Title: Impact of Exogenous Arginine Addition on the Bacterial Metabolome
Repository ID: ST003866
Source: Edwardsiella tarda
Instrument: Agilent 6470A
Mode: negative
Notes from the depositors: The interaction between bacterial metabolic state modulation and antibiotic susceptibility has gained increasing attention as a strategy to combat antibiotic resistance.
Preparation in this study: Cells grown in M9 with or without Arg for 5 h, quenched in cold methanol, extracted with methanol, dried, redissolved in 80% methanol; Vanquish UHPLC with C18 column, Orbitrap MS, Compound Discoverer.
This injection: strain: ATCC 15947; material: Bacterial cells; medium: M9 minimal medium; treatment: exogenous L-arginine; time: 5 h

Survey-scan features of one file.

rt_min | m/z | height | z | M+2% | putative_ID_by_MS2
2.19 | 112.985 | 1.4e8 | - | - |
2.25 | 116.927 | 5.1e7 | - | - |
2.27 | 112.985 | 1.1e8 | - | - |
2.29 | 112.985 | 9.5e7 | - | - |
2.33 | 116.927 | 5.2e7 | - | - |
2.34 | 112.985 | 8.4e7 | - | - |
2.43 | 116.927 | 4.9e7 | - | - |
2.46 | 116.927 | 4.9e7 | - | - |
2.53 | 116.927 | 4.7e7 | - | - |
2.60 | 112.985 | 4.5e7 | - | - |
2.62 | 116.927 | 4.7e7 | - | - |
2.66 | 112.985 | 4.0e7 | - | - |
2.69 | 112.985 | 4.0e7 | - | - |
2.73 | 116.927 | 4.6e7 | - | - |
2.78 | 112.985 | 3.5e7 | - | - |
2.80 | 132.867 | 4.1e6 | - | - |
2.90 | 116.927 | 4.4e7 | - | - |
2.98 | 116.927 | 4.3e7 | - | - |
3.20 | 116.927 | 4.2e7 | - | - |
3.34 | 116.927 | 4.0e7 | 1 | - |
3.39 | 116.927 | 4.1e7 | - | - |
3.44 | 116.927 | 3.9e7 | 1 | - |
3.51 | 116.927 | 3.9e7 | - | - |
3.56 | 116.927 | 4.0e7 | - | - |
3.78 | 116.927 | 3.8e7 | - | - |
3.84 | 116.927 | 3.7e7 | - | - |
3.87 | 116.927 | 3.7e7 | 1 | - |
3.99 | 116.927 | 3.7e7 | - | - |
4.04 | 116.927 | 3.7e7 | - | - |
4.10 | 116.927 | 3.7e7 | 1 | - |
4.22 | 116.927 | 3.6e7 | - | - |
4.29 | 116.927 | 3.6e7 | 1 | - |
4.39 | 105.018 | 3.7e6 | - | - |
4.41 | 116.927 | 3.6e7 | - | - |
4.59 | 205.839 | 6.4e6 | - | - |
4.60 | 215.868 | 5.1e6 | 1 | 63 |
4.61 | 207.836 | 6.0e6 | - | - |
4.72 | 116.927 | 3.1e7 | - | - |
4.73 | 144.922 | 5.5e6 | - | - |
4.73 | 127.014 | 5.1e6 | 1 | - |
4.87 | 513.593 | 8.7e6 | 2 | - |
4.87 | 1029.792 | 5.6e6 | 2 | - |
4.87 | 1110.819 | 4.0e6 | 2 | - |
4.88 | 1080.335 | 6.3e6 | 2 | - |
4.89 | 918.280 | 1.7e7 | 2 | - |
4.89 | 867.739 | 1.1e7 | 2 | - |
4.89 | 999.307 | 1.0e7 | 2 | - |
4.89 | 948.766 | 8.1e6 | 2 | - |
4.90 | 756.229 | 6.7e7 | 2 | - |
4.90 | 837.254 | 3.0e7 | 2 | - |
4.90 | 786.712 | 6.4e6 | 2 | - |
4.90 | 1351.407 | 6.3e6 | 1 | 25 |
4.90 | 790.220 | 4.6e6 | 2 | - |
4.90 | 732.260 | 4.4e6 | 1 | 9 |
4.91 | 675.200 | 3.4e7 | 2 | - |
4.91 | 1189.354 | 5.0e6 | 1 | 20 |
4.92 | 594.172 | 6.2e6 | 2 | - |
4.92 | 394.125 | 4.3e6 | 1 | - | C17H20N3O8-
4.93 | 619.237 | 4.8e6 | 1 | - |
4.93 | 274.093 | 4.2e6 | 1 | - | C11H16NO7-
4.94 | 887.261 | 3.9e6 | 2 | - |
4.94 | 968.288 | 3.9e6 | 2 | - |
4.95 | 523.169 | 4.4e7 | 1 | 5 | C22H27N4O11-
4.95 | 545.150 | 5.0e6 | 1 | 5 |
4.95 | 477.172 | 4.2e6 | 1 | - |
4.96 | 1192.437 | 3.2e7 | 2 | - |
4.96 | 806.235 | 5.8e6 | 2 | - |
4.96 | 665.243 | 4.2e6 | 1 | 7 |
4.96 | 647.232 | 4.0e6 | 1 | 7 |
4.97 | 1203.425 | 5.0e6 | 2 | - |
4.99 | 730.244 | 9.4e6 | 1 | - |
5.02 | 1213.445 | 3.5e8 | 2 | - |
5.02 | 134.883 | 1.7e7 | - | - |
5.02 | 134.828 | 1.5e7 | - | - |
5.02 | 134.939 | 1.0e7 | - | - |
5.02 | 134.995 | 4.9e6 | - | - |
5.02 | 303.485 | 3.9e6 | - | - |
5.02 | 303.359 | 3.7e6 | - | - |
5.03 | 1224.429 | 3.5e7 | 2 | - |
5.03 | 1235.420 | 4.9e6 | 2 | - |
5.06 | 529.606 | 5.4e6 | 2 | - |
5.08 | 179.034 | 1.2e7 | 1 | - |
5.08 | 920.376 | 8.0e6 | 1 | 13 |
5.09 | 717.296 | 1.0e7 | 1 | 9 | C29H45N6O15-
5.11 | 354.106 | 1.8e7 | 1 | 2 | C13H16N5O7-
5.11 | 1011.032 | 3.9e6 | 3 | - |
5.14 | 403.556 | 1.6e7 | 2 | - |
5.17 | 728.154 | 1.4e7 | 1 | 9 | C23H36N7O14P2S-
5.17 | 368.121 | 5.3e6 | 1 | - | C14H18N5O7-
5.20 | 474.173 | 5.1e6 | 1 | 4 |
5.22 | 161.045 | 1.1e7 | 1 | - | C6H9O5-
5.22 | 229.033 | 4.4e6 | 1 | - |
5.22 | 330.157 | 3.8e6 | 1 | - |
5.23 | 236.079 | 4.3e6 | 1 | - |
5.26 | 151.039 | 6.7e6 | 1 | - | C8H7O3-
5.27 | 430.011 | 9.7e6 | 2 | - |
5.27 | 368.121 | 9.3e6 | 1 | 3 | C14H18N5O7-
5.27 | 415.535 | 4.4e6 | 2 | - |
5.28 | 176.038 | 4.4e6 | - | - |
5.29 | 181.050 | 1.8e7 | 1 | - |
5.29 | 145.050 | 6.2e6 | 1 | - |
5.31 | 487.116 | 5.5e6 | 1 | - |
5.32 | 570.326 | 5.0e6 | 1 | - | C25H44N7O8-
5.33 | 399.100 | 1.1e8 | 1 | 4 |
5.33 | 171.011 | 1.8e7 | 1 | 4 |
5.33 | 467.087 | 5.1e6 | 1 | - | C14H25N2NaO10PS-
5.35 | 699.297 | 6.0e6 | 1 | 8 |
5.37 | 293.100 | 7.7e6 | 1 | - | C11H13N6O4-
5.40 | 235.926 | 9.4e6 | 1 | - |
5.42 | 137.023 | 1.8e7 | 1 | - |
5.42 | 530.247 | 6.3e6 | 1 | - |
5.43 | 209.003 | 4.4e6 | - | - |
5.44 | 499.124 | 1.1e7 | 1 | 4 |
5.44 | 326.208 | 5.6e6 | 1 | - |
5.44 | 358.198 | 5.2e6 | 1 | - | C16H28N3O6-
5.47 | 215.082 | 3.7e6 | 1 | - |
5.49 | 165.019 | 2.8e7 | 1 | - | C8H5O4-
5.49 | 295.911 | 7.5e6 | 1 | 9 |
5.49 | 505.230 | 6.3e6 | 1 | - | C24H33N4O8-
5.50 | 144.066 | 2.4e7 | 1 | - |
5.50 | 194.988 | 6.5e6 | - | - |
5.51 | 221.045 | 4.5e6 | 1 | - | C11H9O5-
5.52 | 121.028 | 3.6e7 | - | - |
5.53 | 175.060 | 4.3e7 | 1 | - | C7H11O5-
5.53 | 530.283 | 4.4e6 | 1 | - | C23H40N5O9-
5.53 | 159.065 | 4.0e6 | - | - |
5.54 | 419.157 | 1.1e7 | 1 | - |
5.54 | 194.045 | 7.2e6 | 1 | - |
5.54 | 277.122 | 5.1e6 | 1 | - |
5.55 | 130.991 | 8.6e6 | - | - |
5.56 | 121.028 | 8.7e8 | 1 | - |
5.56 | 226.994 | 8.5e6 | 1 | - | C5H2F7O2-
5.56 | 241.010 | 7.0e6 | 1 | - | C6H4F7O2-
5.57 | 372.214 | 4.4e6 | 1 | - |
5.58 | 178.050 | 2.2e7 | 1 | - |
5.58 | 340.224 | 8.0e6 | 1 | - | C17H30N3O4-
5.59 | 486.257 | 6.2e6 | 1 | - | C21H36N5O8-
5.60 | 129.055 | 7.6e7 | 1 | - |
5.60 | 400.174 | 1.5e7 | 1 | - |
5.60 | 255.052 | 8.1e6 | 1 | - |
5.60 | 197.042 | 6.1e6 | 1 | - | C7H10NaO5-
5.60 | 368.148 | 5.1e6 | 1 | - |
5.60 | 722.338 | 4.7e6 | 1 | - |
5.62 | 163.039 | 7.7e7 | 1 | - |
5.62 | 383.159 | 1.3e7 | 1 | - |
5.62 | 186.113 | 1.2e7 | 1 | - |
5.62 | 157.050 | 1.2e7 | 1 | - |
5.63 | 135.044 | 1.3e7 | 1 | - |
5.63 | 231.027 | 1.3e7 | 1 | 4 |
5.63 | 167.034 | 5.5e6 | - | - |
5.63 | 250.994 | 3.9e6 | - | - |
5.63 | 299.015 | 3.8e6 | - | - | C8H6F7O4-
5.64 | 358.198 | 1.1e7 | 1 | - |
5.64 | 342.239 | 4.0e6 | 1 | - |
5.66 | 371.147 | 5.1e6 | 1 | - |
5.66 | 144.922 | 4.0e6 | - | - |
5.67 | 354.132 | 5.9e6 | 1 | - |
5.68 | 149.023 | 1.5e7 | 1 | - | C8H5O3-
5.68 | 172.097 | 1.2e7 | 1 | - |
5.69 | 168.989 | 3.2e7 | 1 | - |
5.69 | 329.124 | 1.7e7 | 1 | - |
5.69 | 212.979 | 1.6e7 | 1 | - | C4HF7O2 [M-H]-
5.69 | 283.118 | 9.1e6 | 1 | - |
5.70 | 558.314 | 2.2e7 | 1 | 6 | C25H44N5O9-
5.70 | 280.952 | 4.4e6 | - | - |
5.71 | 162.998 | 4.4e6 | - | - |
5.71 | 392.182 | 3.9e6 | 1 | - |
5.72 | 197.081 | 2.1e7 | 1 | - | C10H13O4-
5.72 | 173.081 | 1.3e7 | 1 | - |
5.72 | 153.091 | 1.3e7 | 1 | - |
5.72 | 265.069 | 6.7e6 | - | - |
5.72 | 235.061 | 5.4e6 | 1 | - |
5.72 | 179.034 | 4.4e6 | - | - |
5.73 | 299.078 | 1.0e7 | 1 | - |
5.73 | 273.017 | 8.0e6 | 1 | - |
5.74 | 157.086 | 9.7e6 | - | - | C8H13O3-
5.74 | 345.119 | 3.7e6 | - | - | C15H21O9-
5.75 | 165.055 | 7.2e7 | 1 | - |
5.75 | 131.070 | 3.2e7 | 1 | - |
5.75 | 233.043 | 1.1e7 | 1 | - |
5.75 | 119.049 | 6.9e6 | - | - |
5.75 | 147.044 | 5.8e6 | - | - |
5.75 | 199.058 | 4.5e6 | - | - |
5.75 | 286.994 | 3.9e6 | - | - |
5.75 | 317.004 | 3.7e6 | - | - |
5.75 | 274.995 | 3.7e6 | - | - |
5.77 | 183.066 | 5.3e7 | 1 | - | C9H11O4-
5.77 | 139.075 | 1.0e7 | 1 | - |
5.77 | 251.053 | 5.0e6 | - | - | C10H12NaO6-
5.77 | 273.035 | 3.6e6 | - | - |
5.78 | 144.044 | 2.7e7 | 1 | - |
5.78 | 283.083 | 8.6e6 | 1 | - |
5.79 | 349.011 | 3.8e6 | - | - |
5.81 | 116.927 | 5.1e7 | - | - |
5.81 | 221.946 | 1.9e7 | 1 | - |
5.81 | 259.001 | 1.3e7 | 1 | - |
5.81 | 117.927 | 6.4e6 | - | - |
5.81 | 182.987 | 4.9e6 | - | - |
5.81 | 170.986 | 4.3e6 | - | - |
5.82 | 518.618 | 1.1e7 | 2 | - |
5.82 | 127.075 | 6.6e6 | - | - |
5.83 | 171.065 | 2.3e7 | 1 | - | C8H11O4-
5.83 | 230.082 | 4.9e6 | - | - |
5.83 | 280.952 | 4.6e6 | - | - |
5.83 | 570.351 | 4.2e6 | 1 | - | C27H48N5O8-
5.84 | 244.985 | 1.2e7 | 1 | - |
5.85 | 168.102 | 2.1e7 | 1 | - |
5.85 | 180.988 | 1.5e7 | 1 | - |
5.86 | 343.139 | 7.1e6 | 1 | - | C16H23O8-
5.86 | 297.134 | 3.7e6 | 1 | - |
5.88 | 138.019 | 9.4e7 | 1 | - |
5.88 | 193.050 | 6.5e6 | - | - | C10H9O4-
5.88 | 305.022 | 5.6e6 | - | - |
5.88 | 230.988 | 4.5e6 | - | - |
5.88 | 289.010 | 3.9e6 | - | - |
5.89 | 241.073 | 3.3e7 | 1 | - |
5.89 | 291.007 | 1.3e7 | 1 | - |
5.89 | 276.991 | 1.0e7 | 1 | - |
5.89 | 323.013 | 9.4e6 | 1 | - |
5.89 | 309.060 | 6.3e6 | - | - |
5.89 | 319.001 | 5.2e6 | - | - |
5.90 | 187.097 | 7.9e7 | 1 | - |
5.90 | 209.079 | 2.7e7 | 1 | - |
5.90 | 192.988 | 8.8e6 | - | - |
5.90 | 173.081 | 6.3e6 | - | - |
5.90 | 277.066 | 5.2e6 | - | - |
5.91 | 351.008 | 5.4e6 | 1 | - |
5.91 | 333.017 | 4.2e6 | - | - |
5.92 | 254.101 | 5.9e6 | 1 | - |
5.93 | 171.102 | 5.6e7 | 1 | - |
5.93 | 186.113 | 7.5e6 | - | - | C9H16NO3-
5.93 | 239.089 | 7.2e6 | 1 | - |
5.93 | 203.128 | 4.5e6 | - | - |
5.93 | 271.116 | 4.3e6 | - | - |
5.94 | 116.049 | 4.7e7 | 1 | - |
5.94 | 178.050 | 2.2e7 | 1 | - |
5.94 | 246.038 | 5.2e6 | - | - |
5.95 | 144.066 | 3.7e7 | 1 | - | C6H10NO3-
5.95 | 188.071 | 4.5e6 | - | - |
5.95 | 212.053 | 4.2e6 | - | - |
5.96 | 214.144 | 1.3e7 | 1 | - |
5.96 | 337.029 | 4.7e6 | - | - |
5.97 | 247.000 | 5.6e6 | - | - | C8H2F7O-
5.97 | 218.986 | 3.7e6 | - | - |
5.98 | 183.004 | 1.3e7 | 1 | - |
5.98 | 228.989 | 4.5e6 | - | - |
6.00 | 150.001 | 3.7e6 | - | - |
6.01 | 137.023 | 2.1e8 | 1 | 1 |
6.01 | 179.034 | 4.5e6 | - | - |
6.02 | 262.976 | 3.6e6 | - | - |
6.03 | 298.943 | 2.3e8 | 1 | 5 |
6.03 | 205.011 | 1.9e7 | 1 | - | C8H6NaO5-
6.03 | 297.038 | 1.4e7 | 1 | 11 |
6.03 | 281.946 | 6.5e6 | - | - |
6.03 | 272.997 | 4.6e6 | - | - |
6.03 | 302.985 | 3.7e6 | - | - |
6.04 | 336.992 | 4.0e6 | - | - |
6.06 | 242.986 | 4.1e6 | - | - |
6.07 | 279.006 | 4.0e6 | - | - |
6.08 | 152.034 | 4.9e6 | - | - |
6.09 | 201.113 | 1.8e7 | 1 | - |
6.09 | 308.997 | 1.1e7 | 1 | - |
6.09 | 339.007 | 6.0e6 | - | - |
6.09 | 204.988 | 6.0e6 | - | - |
6.09 | 223.094 | 5.8e6 | - | - |
6.09 | 387.026 | 5.6e6 | - | - |
6.09 | 165.055 | 5.2e6 | - | - |
6.09 | 368.998 | 4.9e6 | - | - |
6.09 | 307.001 | 4.5e6 | - | - |
6.10 | 207.065 | 5.3e6 | - | - | C11H11O4-
6.10 | 383.014 | 4.6e6 | - | - |
6.10 | 236.995 | 4.2e6 | - | - |
6.10 | 324.991 | 4.0e6 | - | - |
6.10 | 224.995 | 3.6e6 | - | - |
6.11 | 300.991 | 4.3e6 | - | - |
6.12 | 355.019 | 7.5e6 | - | - |
6.12 | 296.997 | 7.3e6 | - | - |
6.12 | 236.096 | 4.8e6 | - | - |
6.12 | 248.995 | 3.9e6 | - | - |
6.12 | 415.020 | 3.7e6 | - | - |
6.13 | 373.010 | 8.6e6 | - | - |
6.13 | 264.991 | 8.5e6 | - | - |
6.13 | 358.994 | 6.4e6 | - | - |
6.13 | 401.004 | 5.0e6 | - | - |
6.13 | 185.117 | 5.0e6 | - | - |
6.14 | 262.994 | 4.0e6 | - | - |
6.14 | 294.982 | 4.1e6 | - | - |
6.15 | 228.160 | 3.1e7 | 1 | - | C12H22NO3-
6.15 | 163.039 | 5.7e6 | - | - |
6.15 | 296.148 | 4.1e6 | - | - | C13H23NNaO5-
6.16 | 341.003 | 1.0e7 | - | - |
6.16 | 284.997 | 4.0e6 | - | - |
6.18 | 405.016 | 6.8e6 | - | - |
6.18 | 329.003 | 3.7e6 | - | - |
6.19 | 152.034 | 1.2e7 | - | - |
6.19 | 135.044 | 4.5e6 | - | - |
6.19 | 371.014 | 4.3e6 | - | - |
6.20 | 223.097 | 4.8e6 | - | - |
6.24 | 320.997 | 4.2e6 | - | - |
6.25 | 353.004 | 3.7e6 | - | - |
6.26 | 433.011 | 4.8e6 | - | - |
6.28 | 340.153 | 8.2e6 | - | - | C13H27NO7P-
6.28 | 268.984 | 4.1e6 | - | - |
6.29 | 215.128 | 1.4e7 | 1 | - | C11H19O4-
6.29 | 423.007 | 6.0e6 | 1 | - |
6.29 | 391.001 | 5.9e6 | - | - |
6.29 | 356.998 | 5.9e6 | - | - |
6.29 | 437.023 | 4.8e6 | - | - |
6.29 | 326.988 | 4.7e6 | - | - |
6.29 | 237.110 | 4.5e6 | - | - |
6.29 | 305.002 | 3.9e6 | - | - |
6.30 | 389.004 | 4.2e6 | - | - |
6.31 | 256.985 | 6.0e6 | - | - |
6.31 | 221.081 | 3.9e6 | - | - |
6.33 | 165.091 | 2.1e8 | 1 | - |
6.33 | 179.070 | 6.7e6 | - | - |
6.33 | 199.133 | 6.3e6 | - | - |
6.33 | 211.097 | 5.8e6 | - | - |
6.33 | 149.060 | 4.4e6 | - | - |
6.33 | 384.179 | 4.2e6 | - | - | C15H31NO8P-
6.36 | 242.176 | 1.2e8 | 1 | 1 | C13H24NO3-
6.36 | 310.163 | 1.8e7 | 1 | - | C14H25NNaO5-
6.36 | 264.158 | 1.0e7 | 1 | - |
6.36 | 166.050 | 4.7e6 | - | - |
6.36 | 374.989 | 4.1e6 | - | - |
6.36 | 378.150 | 3.8e6 | - | - |
6.38 | 227.128 | 5.5e6 | - | - | C12H19O4-
6.40 | 435.957 | 3.4e7 | 1 | 8 |
6.40 | 269.139 | 4.2e6 | - | - |
6.40 | 469.029 | 4.1e6 | - | - |
6.40 | 377.004 | 3.7e6 | - | - |
6.41 | 289.105 | 6.5e6 | - | - |
6.41 | 221.118 | 4.5e6 | - | - |
6.41 | 487.020 | 4.0e6 | - | - |
6.43 | 426.145 | 6.9e6 | 1 | - | C17H24N5O6S-
6.43 | 211.133 | 6.4e6 | - | - |
6.43 | 455.013 | 4.8e6 | - | - |
6.43 | 314.988 | 4.1e6 | - | - |
6.43 | 248.097 | 4.0e6 | - | - |
6.44 | 374.245 | 1.8e8 | 1 | 3 |
6.44 | 420.251 | 7.2e7 | 1 | 4 |
6.44 | 209.154 | 1.3e7 | 1 | - |
6.44 | 253.144 | 1.3e7 | 1 | - |
6.44 | 321.131 | 7.4e6 | 1 | - |
6.45 | 130.943 | 2.8e7 | - | - |
6.46 | 431.170 | 6.5e6 | 1 | - |
6.48 | 193.086 | 1.4e7 | 1 | - |
6.49 | 207.102 | 1.3e7 | 1 | - | C12H15O3-
6.49 | 251.092 | 4.8e6 | - | - |
6.49 | 188.951 | 3.8e6 | - | - |
6.52 | 229.144 | 8.1e6 | 1 | - |
6.55 | 484.268 | 1.2e7 | 1 | - |
6.57 | 318.980 | 4.8e6 | - | - |
6.58 | 463.283 | 8.4e6 | 1 | - | C23H44O7P-
6.58 | 213.149 | 3.6e6 | - | - |
6.62 | 248.097 | 6.1e6 | - | - |
6.67 | 309.171 | 8.9e6 | 1 | - |
6.67 | 455.241 | 8.2e6 | 1 | - |
6.73 | 293.176 | 2.1e7 | 1 | - |
6.73 | 187.133 | 1.0e7 | 1 | - | C10H19O3-
6.73 | 236.105 | 9.0e6 | 1 | - |
6.73 | 361.163 | 8.4e6 | 1 | - |
6.73 | 221.154 | 5.5e6 | 1 | - |
6.73 | 239.128 | 5.4e6 | - | - |
6.73 | 255.121 | 3.7e6 | - | - |
6.79 | 243.160 | 6.8e6 | 1 | - |
6.83 | 263.165 | 8.2e6 | 1 | - | C16H23O3-
6.86 | 464.242 | 3.1e7 | 1 | - |
6.86 | 532.229 | 5.0e6 | 1 | - |
6.93 | 112.984 | 7.6e7 | - | - |
6.94 | 466.258 | 7.0e7 | 1 | 4 | C21H41NO8P-
6.94 | 534.245 | 1.2e7 | 1 | 4 |
6.97 | 497.252 | 3.8e6 | 1 | - |
6.98 | 285.126 | 3.6e7 | 1 | 2 |
6.98 | 435.215 | 9.7e6 | 1 | - |
6.98 | 353.113 | 4.8e6 | 1 | - |
7.01 | 194.082 | 3.7e7 | 1 | - |
7.02 | 283.191 | 7.7e6 | 1 | - |
7.05 | 287.222 | 6.8e6 | 1 | - | C16H31O4-
7.06 | 180.972 | 1.6e7 | - | - |
7.07 | 437.231 | 2.7e7 | 1 | 4 |
7.07 | 248.960 | 2.4e7 | 1 | - |
7.07 | 174.955 | 1.8e7 | - | - |
7.12 | 213.149 | 4.1e6 | 1 | - |
7.17 | 112.985 | 7.5e7 | - | - |
7.20 | 112.984 | 7.8e7 | - | - |
7.22 | 352.225 | 4.4e6 | 1 | - |
7.23 | 269.131 | 7.4e6 | 1 | - |
7.27 | 266.103 | 1.2e7 | 1 | - |
7.33 | 233.154 | 1.1e7 | 1 | - |
7.35 | 112.985 | 7.4e7 | 1 | - |
7.35 | 242.943 | 6.1e6 | - | - |
7.35 | 310.931 | 4.5e6 | 1 | - |
7.36 | 384.935 | 9.8e6 | - | - |
7.41 | 316.948 | 1.9e7 | - | - |
7.41 | 378.918 | 4.1e6 | - | - |
7.44 | 112.984 | 7.3e7 | - | - |
7.45 | 396.215 | 1.5e7 | 1 | 3 |
7.45 | 463.283 | 1.1e7 | 1 | - | C23H44O7P-
7.46 | 452.922 | 5.8e6 | - | - |
